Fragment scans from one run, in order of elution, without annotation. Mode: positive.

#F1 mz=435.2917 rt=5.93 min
strong (>30%): 133.085 143.117 171.112 270.181 388.255 435.295
medium (5-30%): 99.043 101.069 113.058 129.102 177.113 185.166 213.159 225.159 239.149 242.150 257.161 258.145 275.171 355.272 383.263 389.259

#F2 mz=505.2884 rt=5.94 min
strong (>30%): 133.085 177.112 503.266 503.601
medium (5-30%): 103.037 144.077 166.090 173.079 188.103 210.117 217.106 221.138 232.128 271.145 305.159 414.255 501.262 501.597 501.934 502.591 502.811 505.289

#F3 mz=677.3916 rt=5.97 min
strong (>30%): 133.085 177.112
medium (5-30%): 113.059 131.069 134.089 155.070 175.096 195.123 221.138 239.149 243.123 283.175 287.150 327.202 371.228 375.202
weak (<5%): 137.059 199.098 265.165 331.176 415.254

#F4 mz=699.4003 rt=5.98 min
strong (>30%): 133.085 177.112
medium (5-30%): 113.059 131.070 134.089 155.070 221.138 239.149 243.123 283.176 287.149 327.202 331.175
weak (<5%): 95.048 111.043 175.096 195.123 199.097 371.227 375.201 419.227 688.386

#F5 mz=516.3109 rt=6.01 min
strong (>30%): 133.085 177.112 254.149
medium (5-30%): 102.066 120.079 124.079 146.093 155.097 166.088 175.096 199.125 204.138 221.140 226.156 232.133 234.113 265.161 271.142 305.158 437.235 481.260 514.263

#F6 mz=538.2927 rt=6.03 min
strong (>30%): 133.085 177.112
medium (5-30%): 102.066 124.080 146.093 155.098 168.107 199.125 221.138 243.153 265.165 268.101 271.141 538.294
weak (<5%): 131.069 178.114

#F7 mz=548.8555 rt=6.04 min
strong (>30%): 133.085 144.076 166.090 177.112 188.103
medium (5-30%): 102.067 124.082 131.070 155.099 199.123 210.116 221.138 232.130 254.143 265.164 276.155 545.287 547.292 548.854
weak (<5%): 117.090 134.087

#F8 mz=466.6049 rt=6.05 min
strong (>30%): 133.085 177.112
medium (5-30%): 131.069 155.069 178.118 195.124 221.137 234.112 239.148 243.124 283.175 327.200 371.228 415.253 464.241
weak (<5%): 95.048 151.097 155.098 199.096 331.171 419.230 463.250

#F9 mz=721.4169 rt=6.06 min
strong (>30%): 133.085 177.112
medium (5-30%): 131.070 134.088 175.097 221.139 239.149 283.175 327.201 371.228
weak (<5%): 113.059 155.070 178.116 195.123 243.122 265.164 287.148 331.175 375.203 415.254 419.228

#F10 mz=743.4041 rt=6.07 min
strong (>30%): 133.085 177.112 743.403
medium (5-30%): 113.059 131.070 134.089 175.097 221.138 283.176 732.415 740.921
weak (<5%): 95.048 155.070 195.124 199.096 239.149 243.122 265.165 287.148 327.201 331.176 741.426

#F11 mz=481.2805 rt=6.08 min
strong (>30%): 133.085 177.112
medium (5-30%): 124.080 134.088 155.070 155.099 175.097 195.121 221.138 239.150 283.176 327.201 371.229 415.254 481.283
weak (<5%): 95.048 113.059 131.070 243.124 265.166 459.279

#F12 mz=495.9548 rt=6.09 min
strong (>30%): 133.085 177.112
medium (5-30%): 99.043 113.059 131.069 134.089 151.096 155.099 175.096 195.123 221.138 239.149 283.175 327.201 371.227 415.254 495.958
weak (<5%): 111.043 124.080 155.070 459.279

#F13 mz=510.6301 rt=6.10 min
strong (>30%): 133.085 177.112
medium (5-30%): 95.048 111.043 113.059 124.081 131.069 134.088 155.070 155.099 175.096 195.123 221.139 239.148 283.174 327.201 371.228 382.180 415.254 459.280
weak (<5%): 287.149 383.182

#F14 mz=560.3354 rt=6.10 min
strong (>30%): 133.085 155.098 177.112
medium (5-30%): 102.067 124.080 134.089 146.094 199.125 221.139 243.152 265.165 469.259
weak (<5%): 168.106 245.112 560.343

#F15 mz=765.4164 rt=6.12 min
strong (>30%): 133.085 177.112 765.416
medium (5-30%): 131.069 134.089 175.096 221.139 239.149 243.122 283.175 371.227 754.423 762.934 763.439
weak (<5%): 113.059 265.164 287.148 327.203 331.175 375.202 754.924

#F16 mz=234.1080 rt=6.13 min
strong (>30%): 141.069 167.073 168.080 196.076
medium (5-30%): 115.053 128.061 153.057 166.065 169.084 197.079 214.085
weak (<5%): 142.072

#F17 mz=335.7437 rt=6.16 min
strong (>30%): 147.112 171.149 185.164 199.145 213.159 260.197
medium (5-30%): 129.101 130.085 172.152 186.167 200.147 214.163 242.187 261.199 312.228
weak (<5%): 148.115

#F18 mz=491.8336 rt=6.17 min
strong (>30%): 185.128 491.837
medium (5-30%): 131.117 132.065 133.085 143.118 147.113 177.113 185.165 213.160 256.203 257.159 258.146 275.171 284.197 355.271 383.266 388.256 487.323
weak (<5%): 132.101 242.150 435.295

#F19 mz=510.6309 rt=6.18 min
strong (>30%): 133.085 177.112
medium (5-30%): 113.059 131.070 134.089 155.070 155.098 175.096 195.122 199.124 221.139 239.148 283.173 327.201 371.227 415.253 459.279
weak (<5%): 102.067 124.080 199.096 265.164

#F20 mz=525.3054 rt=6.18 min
strong (>30%): 133.085 177.112
medium (5-30%): 131.070 134.088 155.098 175.096 195.123 221.139 239.149 283.176 327.201 371.228 415.253 459.280 525.310
weak (<5%): 111.043 113.059 155.070 265.165 503.304

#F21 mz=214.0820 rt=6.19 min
strong (>30%): 115.053 140.050 141.069 167.060 182.096 183.103
medium (5-30%): 98.058 104.052 120.079 128.061 129.068 143.086 153.058 154.073 166.063 168.082 169.088 170.098 185.071 196.076 211.147 212.143

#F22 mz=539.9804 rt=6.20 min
strong (>30%): 133.085 177.112
medium (5-30%): 95.048 131.070 134.088 155.099 175.096 221.138 239.148 283.175 327.201 371.226 415.254 459.280 539.983
weak (<5%): 111.043 113.059 155.070 195.123 243.122 265.165 287.149

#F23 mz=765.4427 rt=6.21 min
strong (>30%): 133.085 177.112 385.147
medium (5-30%): 131.069 134.090 157.085 160.041 175.096 221.138 243.120 265.165 283.175 327.199 363.166 371.235 375.198 386.151 401.115 402.179 407.162 459.282 761.422

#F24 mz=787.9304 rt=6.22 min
strong (>30%): 133.086 177.112
medium (5-30%): 113.059 131.071 134.090 175.097 195.122 221.137 283.176 327.200 371.228 375.202 787.933
weak (<5%): 137.058 157.085 265.164 309.191 459.281

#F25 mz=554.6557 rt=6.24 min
strong (>30%): 133.085 177.112
medium (5-30%): 113.058 131.070 134.089 155.070 155.098 195.123 221.138 239.149 283.175 327.201 371.228 554.660
weak (<5%): 95.048 111.044 175.097 265.165 287.149 415.254 459.279 503.304

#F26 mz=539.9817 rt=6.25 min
strong (>30%): 133.085 177.112
medium (5-30%): 131.070 134.089 155.098 157.086 175.097 195.123 221.138 239.149 283.175 327.201 371.228 415.255 459.280 539.984
weak (<5%): 111.044 113.059 219.123 265.163 503.307

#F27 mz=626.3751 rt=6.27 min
strong (>30%): 133.085 177.112
medium (5-30%): 102.067 117.091 124.081 131.070 146.094 155.099 175.096 199.126 221.137 243.152 265.165
weak (<5%): 577.311 623.990

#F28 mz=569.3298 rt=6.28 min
strong (>30%): 133.085 177.112
medium (5-30%): 102.067 111.043 113.059 131.069 134.089 155.098 175.096 195.123 221.139 239.148 265.164 283.175 327.202 371.228 415.252 459.283 569.332

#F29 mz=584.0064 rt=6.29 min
strong (>30%): 133.085 177.112
medium (5-30%): 113.059 131.070 134.088 144.076 175.097 221.139 265.164 283.176 327.201 371.226 437.233
weak (<5%): 95.048 111.043 155.099 415.253 459.281 481.262 503.303 569.315 582.329

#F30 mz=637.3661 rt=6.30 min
strong (>30%): 133.086 635.342 635.678
medium (5-30%): 103.038 122.063 131.069 144.076 155.097 166.089 177.112 188.103 221.139 232.131 419.158 481.272 591.319 591.650 591.985 592.324 596.974 633.338 633.675

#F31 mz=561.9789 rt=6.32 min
strong (>30%): 133.086 177.113
medium (5-30%): 95.048 131.069 134.089 144.076 155.099 188.103 195.122 221.138 283.176 287.150 327.201 459.279 481.261 525.288 558.295 559.190 559.296 559.630 559.962 560.316

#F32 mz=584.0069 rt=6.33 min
strong (>30%): 133.085 177.112
medium (5-30%): 113.059 131.069 134.089 175.097 195.123 221.139 239.148 283.176 327.202 371.228 415.253 584.010
weak (<5%): 102.066 155.098 265.165 459.280

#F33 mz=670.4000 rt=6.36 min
strong (>30%): 133.085 177.112 221.139
medium (5-30%): 102.066 113.058 124.080 131.070 134.088 144.076 146.093 155.098 168.106 175.097 199.125 219.123 243.152 265.165 287.178 309.192 353.217 621.004 668.858

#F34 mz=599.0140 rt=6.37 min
strong (>30%): 133.085 177.112
medium (5-30%): 113.059 131.070 134.089 155.099 175.097 199.125 221.138 283.174 327.202 371.226 503.306 599.018
weak (<5%): 111.043 239.147 265.165 415.254

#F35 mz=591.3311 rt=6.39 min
strong (>30%): 133.086 177.112
medium (5-30%): 102.067 117.090 124.080 131.069 175.096 199.125 211.113 221.138 239.148 254.143 283.175 349.181 415.253 481.263 482.262 525.287 569.315 588.987 589.327 589.652

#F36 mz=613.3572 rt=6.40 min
strong (>30%): 133.085 177.112
medium (5-30%): 102.066 131.069 134.089 175.096 221.138 327.202 371.228 415.254 613.361
weak (<5%): 113.059 155.098 195.122 199.125 239.150 265.164 283.175 287.148 459.281

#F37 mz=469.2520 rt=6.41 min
strong (>30%): 102.066 124.080 133.085 144.076 166.090 177.112 188.103
medium (5-30%): 117.090 131.068 146.094 155.098 168.107 199.124 210.116 221.139 232.130 243.150 254.143 265.165 287.169 349.187 469.255

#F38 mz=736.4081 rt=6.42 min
strong (>30%): 736.412
medium (5-30%): 133.085 144.076 166.090 177.112 188.103 210.116 733.934 734.435
weak (<5%): 117.089 131.070 221.138 232.130 254.142 265.164 276.157 349.151 409.175 419.156 725.423 725.923 733.399

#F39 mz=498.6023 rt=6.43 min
strong (>30%): 498.606
medium (5-30%): 133.085 144.076 166.089 188.103 496.601 496.942
weak (<5%): 124.079 155.099 177.112 191.767 210.116 221.120 221.137 226.083 232.130 254.142 276.155 298.167 323.846 491.280 491.948

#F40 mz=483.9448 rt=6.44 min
strong (>30%): 102.067 124.080 133.085 144.076 166.090 177.112 188.103
medium (5-30%): 117.091 131.069 146.094 155.099 168.106 199.125 210.115 221.138 232.129 243.151 254.142 265.164 276.156 302.179 309.189

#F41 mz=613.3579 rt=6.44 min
strong (>30%): 133.085 177.112
medium (5-30%): 113.059 131.069 155.097 175.096 221.138 239.150 243.124 243.152 283.176 363.172 371.227 415.256 503.303 613.359
weak (<5%): 99.043 124.080 155.069 265.165 547.335 610.317

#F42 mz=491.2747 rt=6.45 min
strong (>30%): 102.066 124.080 133.085 155.099 177.112
medium (5-30%): 134.089 144.076 146.093 166.090 168.107 199.126 221.138 243.152 265.165
weak (<5%): 111.072 131.070 188.103

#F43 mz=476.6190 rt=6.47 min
strong (>30%): 102.067 124.080 133.085 155.099 177.112 199.125
medium (5-30%): 131.070 146.093 168.106 221.138 243.151 265.166 309.191
weak (<5%): 111.073 134.088 175.095 190.120

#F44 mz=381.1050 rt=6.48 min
strong (>30%): 235.075 363.170
medium (5-30%): 128.070 130.086 234.091 236.078 236.106 301.170 363.098 364.173 381.107
weak (<5%): 319.179

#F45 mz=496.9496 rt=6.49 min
strong (>30%): 133.085 144.076 166.090 177.112 221.138 281.101
medium (5-30%): 102.067 124.080 134.089 146.094 155.099 168.106 188.104 190.120 199.125 210.117 232.129 243.151 254.144 265.165 276.155 301.843

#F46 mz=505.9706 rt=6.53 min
strong (>30%): 102.066 124.080 133.086 155.099 177.112 199.125 221.139
medium (5-30%): 134.088 146.093 168.107 175.097 243.151 265.164
weak (<5%): 111.072 117.090 131.069 309.191

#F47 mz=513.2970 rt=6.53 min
strong (>30%): 133.086 144.076 155.098 166.090 177.112 188.103 221.138
medium (5-30%): 102.067 117.090 124.080 134.088 146.093 168.108 199.126 210.117 232.130 243.150 254.143 265.165 276.155 281.099 287.172

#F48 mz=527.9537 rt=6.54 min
strong (>30%): 133.085 144.076 166.090 177.112 188.103 221.138 527.958
medium (5-30%): 102.066 117.090 124.080 146.094 155.098 168.107 199.125 210.116 232.130 243.150 254.143 265.164 276.156 281.100 287.168

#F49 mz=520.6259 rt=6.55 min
strong (>30%): 102.066 124.080 133.085 155.098 177.112 199.125 221.139
medium (5-30%): 134.089 146.093 168.107 243.151 265.165
weak (<5%): 111.072 117.090 131.069 166.090 175.096 190.120

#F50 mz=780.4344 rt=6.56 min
strong (>30%): 133.085 177.112 221.139 780.442
medium (5-30%): 102.066 113.058 117.090 124.079 131.069 134.087 144.077 146.092 155.099 166.090 175.095 188.104 199.125 243.152 265.164 379.164 777.962 778.461

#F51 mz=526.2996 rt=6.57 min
strong (>30%): 133.085 144.077 166.090 177.112 188.103 221.138
medium (5-30%): 102.066 124.080 134.088 146.093 155.098 168.107 199.124 210.117 232.130 243.150 254.142 265.164 276.155 281.099 287.169 301.844

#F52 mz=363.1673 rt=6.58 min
strong (>30%): 130.065 174.038
medium (5-30%): 100.038 105.032 115.055 120.080 144.045 157.074 160.021 162.037 168.083 174.092 195.062 195.092 227.062 234.092 236.109 275.068 281.099 287.086 301.046 315.148

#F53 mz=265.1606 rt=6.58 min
strong (>30%): 120.080
medium (5-30%): 103.053 116.050 118.066 121.083 128.062 131.049 133.031 156.044 170.061 191.086 192.094 212.106 220.091 222.094 230.117
weak (<5%): 105.033 155.083 163.085 169.091 191.118 203.087

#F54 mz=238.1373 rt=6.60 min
strong (>30%): 104.048 105.035 115.054 117.071 120.080 128.051 144.081 172.020 200.016
medium (5-30%): 103.054 105.068 106.036 117.055 127.052 155.056 158.062 168.082 173.025 173.111 189.035 214.034 228.091

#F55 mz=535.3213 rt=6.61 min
strong (>30%): 102.066 124.080 133.085 155.098 177.112 199.125 221.138
medium (5-30%): 111.072 131.069 146.093 168.107 243.151 265.164 309.191
weak (<5%): 134.088 175.097 190.120 287.177

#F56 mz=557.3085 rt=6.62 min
strong (>30%): 133.085 144.076 166.090 177.112 188.103 557.309
medium (5-30%): 102.066 117.091 124.080 146.093 155.099 168.107 199.125 210.116 221.139 232.129 243.152 254.143 265.164 276.158 301.841 555.653

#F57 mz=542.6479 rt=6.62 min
strong (>30%): 124.080 133.085 144.076 166.090 177.112 188.103 221.138
medium (5-30%): 102.066 146.093 155.099 168.108 175.095 199.126 210.116 232.129 243.151 254.141 265.166 276.156 281.100 282.109 301.845

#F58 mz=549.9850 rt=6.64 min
strong (>30%): 102.066 124.080 133.085 155.099 177.112 199.126 221.138
medium (5-30%): 117.090 146.093 168.107 243.151 265.165 309.191
weak (<5%): 131.070 134.089 175.097 287.178

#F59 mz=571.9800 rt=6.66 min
strong (>30%): 124.080 133.085 144.076 166.090 177.113 188.103 221.138 571.985
medium (5-30%): 102.066 146.093 155.098 168.107 199.125 210.116 232.129 243.150 254.142 257.816 265.165 276.157 301.843 309.191

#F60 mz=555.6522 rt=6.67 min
strong (>30%): 124.080 133.085 155.098 166.090 177.112 188.103 199.125 210.116 221.139 281.099
medium (5-30%): 102.066 117.090 144.077 146.093 168.108 232.128 243.151 254.143 265.165 282.103 287.167 299.173

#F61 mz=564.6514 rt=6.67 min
strong (>30%): 102.066 124.080 133.085 155.099 177.112 199.125 221.139
medium (5-30%): 117.090 146.093 168.107 190.120 243.151 265.164
weak (<5%): 111.071 131.070 134.089 144.076 188.103 287.176

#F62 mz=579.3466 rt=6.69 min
strong (>30%): 124.080 133.085 155.099 177.112 199.125 221.138
medium (5-30%): 102.066 111.072 117.090 131.070 146.093 166.090 168.107 175.097 243.151 265.164 287.178 309.191
weak (<5%): 134.089 144.076 188.104 190.120

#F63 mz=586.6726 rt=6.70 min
strong (>30%): 133.085 144.076 166.090 177.112 188.103 221.139
medium (5-30%): 102.066 117.090 124.080 134.088 146.093 155.099 168.107 199.125 210.116 232.129 243.151 254.143 265.165 276.156 301.842 585.010

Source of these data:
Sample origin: Photorhabdus or Xenorhabdus
MS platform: impact
Preparation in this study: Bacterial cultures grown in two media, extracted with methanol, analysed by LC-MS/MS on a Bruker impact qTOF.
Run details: method: Bruker impact qTOF LC-MS/MS; extract: methanol; material: bacterial culture extract
Title: PhotoXeno Thai screen
